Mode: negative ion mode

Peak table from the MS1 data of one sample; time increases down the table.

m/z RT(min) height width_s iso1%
128.932 18.94 4.1e0 6 -
177.877 18.94 3.0e0 3 -
100.936 18.95 5.6e0 5 -
156.893 18.96 7.1e0 10 -
117.936 18.96 5.2e0 5 -
142.888 18.96 3.0e0 4 -
262.856 18.97 1.6e1 3 -
103.919 18.98 1.2e1 3 -
160.898 18.98 1.2e1 3 -
570.719 18.98 7.1e0 5 -
115.925 18.98 6.1e0 5 -
129.879 18.98 3.0e0 7 -
173.871 18.98 2.0e1 4 -
611.139 18.98 5.1e0 7 -
158.895 18.99 7.2e0 5 -
207.919 18.99 3.0e0 4 -
206.974 19.00 2.2e1 8 -
146.941 19.00 2.2e1 17 -
158.927 19.00 4.1e0 4 -
116.933 19.01 1.2e1 5 -
150.917 19.01 7.1e0 6 -
143.902 19.01 3.0e0 3 -
521.719 19.01 2.0e0 4 -
178.981 19.02 1.3e1 4 -
162.893 19.02 9.1e0 3 -
144.942 19.03 4.7e0 6 -
218.871 19.04 1.7e1 3 -
118.993 19.04 1.1e1 7 -
352.858 19.04 1.2e1 7 -
164.890 19.04 7.1e0 7 -
144.875 19.04 5.1e0 2 -
174.879 19.05 1.7e1 3 -
656.661 19.06 3.0e0 7 -
275.015 19.06 2.0e0 4 -
543.727 19.06 2.0e0 4 -
525.728 19.07 4.7e0 4 -
190.931 19.08 2.1e1 3 -
146.891 19.08 8.1e0 8 -
183.014 19.09 2.0e1 7 -
178.977 19.09 1.2e1 3 -
